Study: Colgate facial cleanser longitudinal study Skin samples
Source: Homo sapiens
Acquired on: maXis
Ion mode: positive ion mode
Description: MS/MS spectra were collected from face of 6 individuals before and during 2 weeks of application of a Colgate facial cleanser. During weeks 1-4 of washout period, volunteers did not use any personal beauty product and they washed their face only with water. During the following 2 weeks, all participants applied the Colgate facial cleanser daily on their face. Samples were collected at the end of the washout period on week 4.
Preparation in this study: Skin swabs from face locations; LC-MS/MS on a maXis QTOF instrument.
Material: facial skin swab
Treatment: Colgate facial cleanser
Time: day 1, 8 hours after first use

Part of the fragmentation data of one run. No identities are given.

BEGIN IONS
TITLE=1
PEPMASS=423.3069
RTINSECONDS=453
111.046 102
111.082 143
121.100 59
125.064 126
125.094 82
141.051 96
161.133 228
169.073 87
175.145 89
187.092 96
191.179 87
203.190 104
221.151 50
223.140 120
231.171 100
276.200 65
281.198 100
297.246 70
319.184 167
336.275 69
351.219 69
352.802 63
366.250 89
377.339 113
386.311 70
387.290 59
405.314 59
405.345 96
421.221 78
421.308 187
421.347 208
423.305 999
END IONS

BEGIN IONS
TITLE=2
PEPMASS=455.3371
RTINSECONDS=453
93.068 338
115.077 646
125.056 277
151.153 373
161.082 242
165.094 338
175.145 232
179.064 207
181.124 232
185.155 247
191.084 242
193.125 287
197.008 262
198.143 267
199.145 530
220.140 323
255.173 192
272.260 202
295.097 207
297.206 252
309.146 308
313.219 252
313.281 414
327.308 247
345.268 197
355.304 318
407.324 262
412.343 252
418.235 207
421.348 656
436.355 343
437.341 207
437.378 363
438.303 257
439.338 666
453.333 999
END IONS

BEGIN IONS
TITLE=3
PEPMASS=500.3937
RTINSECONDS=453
93.066 138
97.062 147
113.059 156
125.097 191
163.146 231
164.105 196
165.124 142
170.115 303
171.125 231
175.148 276
189.165 276
191.180 434
201.094 196
223.131 107
225.101 127
227.125 216
229.197 174
241.111 122
247.180 116
265.244 151
276.287 111
288.205 165
293.179 120
313.275 167
329.273 114
373.264 138
379.826 109
380.344 140
439.362 312
441.368 134
457.325 149
481.361 291
482.377 999
483.370 209
497.365 383
498.368 180
END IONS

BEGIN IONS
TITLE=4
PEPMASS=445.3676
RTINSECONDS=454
95.080 147
97.065 284
109.100 202
125.096 159
135.076 174
137.135 186
143.071 192
144.109 159
148.119 229
163.107 183
163.145 177
181.097 159
181.123 195
182.111 144
195.112 147
200.155 147
201.129 147
202.078 159
208.108 189
214.169 174
241.199 309
245.161 220
246.239 217
259.243 150
270.195 250
305.249 147
313.256 147
314.279 147
380.997 171
381.317 171
409.343 211
413.333 150
427.354 999
428.348 330
443.329 180
445.372 706
END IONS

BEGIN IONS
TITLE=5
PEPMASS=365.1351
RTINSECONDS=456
111.082 54
172.123 38
187.145 32
221.228 24
299.238 35
307.153 45
323.252 77
349.230 45
363.178 41
363.288 161
365.138 999
END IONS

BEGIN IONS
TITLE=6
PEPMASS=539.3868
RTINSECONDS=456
95.084 124
125.058 92
125.105 81
127.073 85
192.130 108
195.097 119
196.057 106
199.145 101
207.133 87
208.115 124
208.135 120
209.119 200
227.125 280
243.132 142
249.135 97
256.121 129
281.175 119
283.147 80
284.167 108
286.161 85
313.160 87
313.299 105
348.294 87
367.284 80
393.223 94
394.278 87
421.298 103
429.247 113
479.345 113
480.375 90
499.348 103
522.379 106
523.359 129
523.380 113
537.355 294
539.390 999
END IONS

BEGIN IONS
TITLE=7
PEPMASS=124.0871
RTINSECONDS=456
123.081 72
123.119 110
124.087 999
124.324 18
END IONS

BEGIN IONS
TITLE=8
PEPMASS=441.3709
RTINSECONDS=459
81.068 388
83.048 517
89.061 447
91.055 306
95.080 400
97.063 341
109.100 793
115.076 458
127.076 417
137.099 394
163.110 405
165.127 358
167.110 376
169.079 306
186.141 306
187.096 317
189.125 664
189.147 347
194.166 441
231.174 999
235.144 329
239.245 400
247.237 405
257.238 429
259.162 364
267.204 306
267.267 705
295.148 458
297.264 347
339.269 347
399.373 482
405.352 746
407.336 494
423.362 952
426.323 347
439.349 576
END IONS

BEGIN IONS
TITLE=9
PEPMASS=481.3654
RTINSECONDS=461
93.068 45
95.084 142
105.074 67
111.043 43
119.089 73
125.060 43
125.093 55
135.079 58
135.124 64
139.060 67
155.103 37
162.097 46
163.109 36
164.105 44
165.126 55
169.083 37
171.179 52
175.072 46
207.104 73
217.123 64
223.125 37
224.157 40
236.135 64
243.213 49
251.160 56
266.156 45
286.224 42
327.289 34
329.245 50
398.308 52
405.267 37
465.387 46
466.351 39
479.326 136
479.366 123
481.363 999
END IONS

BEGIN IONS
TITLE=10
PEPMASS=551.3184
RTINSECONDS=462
97.066 114
107.084 101
127.078 139
133.082 124
139.073 107
173.133 255
175.161 150
176.109 150
182.087 152
183.028 105
185.169 103
203.108 124
211.093 126
222.091 126
223.064 107
244.170 105
253.201 175
271.223 173
279.199 124
291.179 112
291.208 198
296.163 114
323.266 99
325.291 116
333.212 120
371.093 263
396.224 101
449.247 339
449.323 143
507.402 112
533.363 135
537.399 118
538.431 105
549.375 331
549.425 263
551.321 999
END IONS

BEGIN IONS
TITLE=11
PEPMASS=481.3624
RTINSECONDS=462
103.053 59
127.072 59
156.107 86
159.094 75
160.109 58
163.152 105
166.093 92
179.182 77
185.120 52
189.126 59
191.181 54
197.128 57
207.096 94
207.134 74
208.137 78
209.088 62
209.127 91
241.162 90
253.188 58
276.156 84
285.220 57
289.215 65
291.189 52
297.249 63
313.260 69
318.210 62
325.270 65
369.299 73
380.281 56
398.313 52
439.310 60
443.348 70
467.340 96
479.319 119
479.356 128
481.359 999
END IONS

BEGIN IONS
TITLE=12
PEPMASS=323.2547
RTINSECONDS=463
123.079 89
221.110 239
265.248 91
277.210 84
321.203 46
321.306 91
323.252 999
END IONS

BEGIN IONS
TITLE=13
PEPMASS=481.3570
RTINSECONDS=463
95.079 76
119.080 81
131.081 106
165.081 78
167.109 70
168.072 81
172.105 89
176.121 71
183.143 110
189.122 81
197.121 166
201.152 92
205.125 91
209.088 117
209.118 146
209.190 74
211.131 67
213.114 84
217.197 69
231.206 85
235.100 76
235.199 71
248.130 100
286.279 88
293.166 104
329.249 81
337.275 73
355.315 71
396.342 85
426.300 91
440.336 85
463.351 85
465.363 87
465.403 93
479.350 309
481.359 999
END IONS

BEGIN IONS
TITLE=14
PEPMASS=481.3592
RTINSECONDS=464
81.072 79
85.099 93
87.041 133
145.097 74
155.067 82
166.050 95
170.116 70
171.067 92
171.106 105
172.133 74
175.146 112
191.111 102
192.105 70
209.114 131
224.944 67
227.128 289
279.180 99
283.179 83
313.185 122
313.270 74
322.271 77
323.298 71
325.195 67
325.268 233
329.255 92
341.283 111
343.292 85
426.261 64
429.087 77
430.265 89
461.290 67
464.314 70
465.335 79
479.247 90
479.333 299
481.360 999
END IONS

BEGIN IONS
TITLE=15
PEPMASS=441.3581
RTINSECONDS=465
95.047 357
95.085 455
105.073 804
109.102 999
111.078 691
111.114 406
127.114 423
135.079 439
155.142 447
171.118 325
173.118 821
183.132 357
185.137 390
187.116 357
205.158 357
239.237 431
245.217 634
277.219 341
287.199 366
297.280 447
305.242 463
355.282 374
359.290 528
373.186 333
379.329 560
381.278 488
395.346 341
417.304 414
423.354 788
425.357 496
439.190 528
439.230 585
439.272 357
439.307 593
439.344 634
439.378 577
END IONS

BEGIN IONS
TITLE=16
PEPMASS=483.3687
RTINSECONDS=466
85.099 37
93.073 50
97.066 77
123.080 46
125.093 65
126.097 45
137.134 61
163.152 41
164.119 45
167.069 47
173.129 39
189.113 96
189.162 38
191.105 59
191.170 52
211.102 62
224.069 39
227.127 62
231.138 50
240.239 51
244.174 62
255.235 51
292.157 54
295.238 38
322.328 49
327.259 42
329.247 51
339.200 38
377.340 46
397.312 50
447.372 67
463.320 48
467.385 87
481.244 39
481.364 537
483.370 999
END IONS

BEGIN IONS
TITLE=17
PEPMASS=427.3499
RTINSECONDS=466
95.050 999
96.049 291
109.062 178
125.059 339
125.140 330
135.078 243
153.082 465
165.167 195
172.096 343
179.139 204
185.135 209
190.165 152
191.178 156
201.159 395
209.112 330
229.193 182
245.220 213
252.187 252
255.136 300
269.204 434
271.206 152
317.255 104
320.311 169
355.078 139
365.196 278
387.333 126
391.265 191
393.348 165
407.354 235
409.329 330
411.317 221
411.350 148
411.384 221
412.305 217
425.306 673
425.388 174
END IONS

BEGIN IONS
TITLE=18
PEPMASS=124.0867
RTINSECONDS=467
123.079 132
124.087 999
124.413 16
END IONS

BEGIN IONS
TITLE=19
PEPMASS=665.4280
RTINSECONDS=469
124.044 107
137.134 90
150.103 86
189.117 104
191.109 90
199.107 104
201.007 105
238.141 117
239.239 96
245.150 86
251.185 129
253.197 123
263.127 122
263.173 87
265.183 95
275.161 114
281.245 151
321.213 99
330.241 90
337.104 114
351.153 87
364.289 99
409.283 85
411.238 87
423.358 85
435.325 98
437.221 86
449.289 98
451.404 105
503.418 85
579.405 85
649.435 89
662.434 105
663.390 187
663.445 427
665.428 999
END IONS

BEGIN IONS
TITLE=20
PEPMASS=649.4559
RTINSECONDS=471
95.046 329
125.065 358
148.066 381
165.092 780
169.115 312
174.133 387
177.092 306
187.085 479
194.130 404
204.184 549
211.076 323
233.234 520
261.036 410
263.165 318
283.137 329
309.164 364
311.298 554
313.293 312
321.246 347
323.209 352
325.318 416
331.307 375
337.108 531
338.113 427
352.221 352
369.158 312
375.198 404
389.228 347
439.360 352
458.354 329
467.338 381
495.352 306
612.438 502
613.481 387
632.444 312
647.453 999
END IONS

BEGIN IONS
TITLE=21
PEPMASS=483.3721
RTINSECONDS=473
93.068 62
95.088 112
109.104 134
123.116 101
129.055 96
141.052 89
153.098 66
163.112 69
165.091 167
181.077 128
181.098 89
183.105 62
189.129 66
191.180 60
193.114 68
199.098 70
207.109 73
209.111 64
217.194 66
223.099 118
239.232 88
259.164 65
267.262 77
313.236 69
325.294 61
397.333 134
427.364 64
429.328 80
436.346 97
445.364 106
463.234 108
463.331 141
464.381 68
467.344 82
481.367 819
483.378 999
END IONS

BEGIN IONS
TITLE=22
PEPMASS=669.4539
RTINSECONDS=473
99.042 223
123.040 189
135.116 177
143.106 261
165.087 158
212.106 230
214.188 158
227.128 479
231.173 172
242.191 165
249.220 177
260.149 206
271.239 175
283.266 810
293.213 237
295.169 189
310.283 280
349.233 153
355.318 156
369.227 228
395.232 208
397.223 283
402.238 182
405.377 165
415.238 450
467.349 160
481.353 539
482.357 228
500.363 230
516.346 158
651.444 297
653.505 153
666.423 395
666.601 247
667.455 973
669.451 999
END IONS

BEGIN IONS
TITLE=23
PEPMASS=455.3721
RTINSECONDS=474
95.083 875
97.062 793
101.057 597
105.069 639
113.090 505
115.080 741
119.079 546
123.083 474
124.124 556
125.095 515
129.090 999
139.109 505
173.128 978
177.126 535
178.092 443
181.083 659
189.165 680
193.121 659
194.133 546
199.154 432
203.182 546
241.069 556
253.188 597
257.226 525
258.238 607
275.268 958
297.173 782
323.294 669
327.291 772
328.288 453
339.264 669
396.324 463
397.184 648
420.345 494
437.326 793
453.372 556
END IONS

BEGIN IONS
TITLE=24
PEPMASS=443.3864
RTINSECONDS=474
95.049 205
95.084 288
96.051 254
97.061 215
113.060 254
121.101 638
127.110 187
141.053 190
145.098 334
153.092 334
159.126 285
161.130 196
163.149 227
165.088 208
171.096 208
175.151 208
177.097 190
180.185 319
181.125 184
202.116 187
203.174 187
204.182 181
213.165 211
219.212 202
276.269 224
279.120 187
288.232 190
329.316 181
339.301 190
359.299 181
407.362 411
425.370 668
426.407 264
428.344 401
441.370 251
443.382 999
END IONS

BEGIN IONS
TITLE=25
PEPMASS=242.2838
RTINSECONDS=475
151.109 110
173.135 87
206.131 27
225.143 69
242.287 999
END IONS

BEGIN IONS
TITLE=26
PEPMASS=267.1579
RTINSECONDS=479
99.043 191
136.085 97
171.138 124
205.125 115
249.149 137
249.251 121
267.155 999
END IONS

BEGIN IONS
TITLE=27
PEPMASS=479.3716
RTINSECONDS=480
82.074 86
97.062 72
121.058 42
121.105 53
123.118 64
135.085 30
157.125 65
165.127 54
175.120 99
191.113 82
191.175 35
193.090 63
193.156 56
213.064 37
223.129 454
224.094 52
227.129 60
237.175 32
239.094 42
249.188 45
255.239 52
263.248 42
267.230 44
291.240 48
317.048 64
353.258 42
414.354 31
443.348 48
445.256 47
459.386 30
463.338 36
476.350 98
477.242 48
477.324 55
477.367 37
479.368 999
END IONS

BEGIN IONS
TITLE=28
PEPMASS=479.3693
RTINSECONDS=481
93.071 192
95.055 230
111.079 155
113.098 160
125.065 246
153.049 139
153.097 176
155.109 110
159.114 171
161.088 107
169.197 131
179.104 152
183.104 179
189.088 160
189.136 120
203.110 147
207.109 110
219.204 104
223.137 406
224.131 179
225.120 152
255.223 120
257.184 174
307.200 200
327.287 112
365.177 190
366.279 112
373.310 158
443.294 107
459.247 131
461.364 110
476.334 134
477.334 200
477.362 275
477.399 112
479.367 999
END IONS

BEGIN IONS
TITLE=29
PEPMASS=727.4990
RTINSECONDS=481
135.115 129
161.128 126
163.111 249
173.096 170
209.117 303
227.129 999
228.135 203
237.182 145
240.236 133
245.139 131
265.139 309
266.147 244
279.225 126
283.151 554
284.162 145
314.281 122
435.238 572
453.249 716
454.243 199
468.240 131
471.251 452
472.258 158
473.262 131
483.365 525
484.374 160
521.372 310
522.397 144
533.467 129
539.398 312
691.479 416
692.478 183
709.502 163
710.493 210
724.473 258
724.544 194
725.480 398
END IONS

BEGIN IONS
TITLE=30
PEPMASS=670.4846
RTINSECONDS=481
152.105 79
165.089 108
170.118 999
171.099 156
187.148 107
188.129 79
209.128 80
225.112 81
227.130 560
242.274 85
245.134 200
261.144 84
264.241 90
265.147 181
285.170 85
309.282 92
339.286 87
383.206 108
396.232 81
414.248 532
415.251 107
432.312 85
460.333 82
481.353 154
482.386 285
483.380 199
491.296 95
501.411 92
521.388 88
593.351 91
635.446 86
652.477 181
653.466 140
667.440 124
668.457 182
670.492 611
END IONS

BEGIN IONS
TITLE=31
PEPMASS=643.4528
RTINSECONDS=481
115.071 342
118.087 251
147.120 372
149.134 262
153.060 300
160.120 296
163.110 429
173.098 365
189.160 292
211.142 384
219.133 304
237.170 277
241.115 251
249.147 258
259.116 372
291.231 251
297.220 338
313.182 296
319.183 353
338.205 266
347.249 330
349.197 289
361.176 258
371.255 277
383.163 266
437.372 729
454.353 365
455.353 539
456.361 456
469.364 361
481.365 999
542.406 277
581.413 254
625.431 342
641.428 395
643.457 969
END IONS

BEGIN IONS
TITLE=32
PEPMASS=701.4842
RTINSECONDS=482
91.058 185
160.122 235
188.102 212
189.123 235
227.125 711
231.210 170
245.138 258
267.154 263
290.091 177
313.278 162
381.224 341
389.318 190
399.238 514
401.228 519
402.231 296
403.243 463
427.234 764
428.246 430
445.243 999
446.260 344
447.252 235
467.382 276
483.371 888
484.374 162
485.275 228
513.378 612
681.462 164
681.508 220
683.385 177
683.467 534
684.476 195
685.470 306
698.440 200
698.470 205
699.482 589
701.488 557
END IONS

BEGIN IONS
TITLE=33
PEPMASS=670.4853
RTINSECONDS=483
117.092 512
124.109 415
133.088 433
171.130 824
175.143 500
181.123 445
194.117 391
195.104 409
195.136 427
227.121 403
239.123 409
241.137 427
261.262 397
264.273 409
283.156 999
311.307 470
313.274 463
327.288 493
351.244 403
373.232 548
387.211 650
394.289 427
398.241 470
401.215 759
407.199 397
414.249 463
426.346 451
469.330 493
509.357 391
595.425 518
609.498 463
651.428 403
667.477 536
667.600 505
668.441 457
670.487 873
END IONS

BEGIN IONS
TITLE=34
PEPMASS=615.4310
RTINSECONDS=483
85.067 222
97.100 399
123.118 267
176.102 205
187.080 179
187.117 173
193.159 186
199.094 250
213.108 254
227.127 263
239.238 179
245.143 201
277.153 171
279.189 267
317.172 935
318.173 177
323.227 169
341.195 218
359.200 429
360.207 305
425.342 749
426.353 173
427.372 205
455.339 211
455.371 305
469.329 267
470.355 226
471.338 169
483.363 292
595.440 391
597.434 482
598.445 218
613.394 260
613.436 241
613.480 179
615.422 999
END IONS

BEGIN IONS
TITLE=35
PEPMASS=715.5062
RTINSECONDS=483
101.071 191
151.113 191
157.128 237
171.098 269
189.108 210
191.182 210
197.122 184
216.128 249
227.125 905
231.133 184
239.129 201
239.235 242
253.142 491
254.143 319
271.152 360
313.270 484
375.171 169
387.239 189
403.241 179
417.222 319
435.359 177
439.231 317
440.243 174
441.249 423
442.255 273
457.234 387
459.258 999
483.364 298
527.388 372
543.427 189
679.490 244
695.488 191
696.509 179
697.483 256
698.515 172
713.479 244
END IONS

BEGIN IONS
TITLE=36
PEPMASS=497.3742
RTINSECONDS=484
97.100 250
123.080 419
125.095 693
137.062 320
143.105 287
147.081 382
149.090 278
161.076 240
163.113 306
164.117 259
177.090 240
179.106 259
181.114 353
191.106 273
195.114 320
197.119 330
210.163 283
212.111 372
227.121 325
233.146 259
247.003 287
293.206 518
295.217 306
322.213 287
381.282 999
382.281 396
423.291 316
439.315 405
440.324 363
459.345 311
460.386 330
465.353 372
477.359 330
479.386 443
494.568 335
495.377 650
END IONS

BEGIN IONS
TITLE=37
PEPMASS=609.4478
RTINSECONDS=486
111.079 319
121.097 116
149.095 122
159.116 113
161.130 118
165.160 138
183.101 118
201.127 111
227.127 132
237.227 159
239.141 192
249.142 131
265.156 156
275.167 118
277.224 175
283.275 124
293.174 143
311.294 120
313.274 240
315.153 118
329.146 109
339.280 111
412.332 111
421.350 392
422.351 258
423.375 122
424.363 131
425.348 399
449.328 115
575.432 125
606.335 120
606.405 190
607.333 116
607.420 999
607.496 276
609.452 439
END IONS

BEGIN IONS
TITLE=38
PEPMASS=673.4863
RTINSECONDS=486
125.099 282
141.089 329
143.107 353
174.118 314
183.142 266
217.148 263
227.128 827
228.129 255
229.145 263
231.118 302
253.181 349
313.278 380
318.183 259
333.201 274
339.029 259
373.196 263
383.206 529
384.206 439
401.218 411
412.192 266
417.243 572
467.336 278
469.383 251
483.366 372
492.334 290
505.374 349
513.384 733
529.427 274
599.444 255
639.450 768
640.469 259
655.456 294
656.478 404
657.475 337
671.443 427
671.490 999
END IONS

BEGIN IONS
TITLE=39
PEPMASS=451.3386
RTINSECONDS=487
99.043 122
135.075 119
171.129 122
175.112 122
177.161 104
179.102 100
179.177 135
181.115 37
185.133 117
197.111 128
198.141 115
203.174 100
223.857 43
255.135 165
291.152 87
322.283 109
413.269 104
431.309 98
433.258 74
449.014 117
449.234 115
449.325 756
449.376 156
449.441 56
451.337 999
END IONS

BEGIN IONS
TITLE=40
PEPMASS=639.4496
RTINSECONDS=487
102.129 321
107.085 308
119.081 272
127.111 285
135.117 441
147.121 272
153.089 330
169.083 437
170.124 330
183.104 272
189.108 388
213.115 357
223.099 299
227.128 343
231.133 486
257.186 281
265.178 308
277.216 379
283.257 357
287.173 285
293.178 290
295.215 299
307.193 589
317.211 294
326.296 276
343.220 357
346.197 276
435.326 294
453.363 758
455.318 294
468.375 388
619.465 325
636.456 455
637.390 553
637.437 892
637.466 999
END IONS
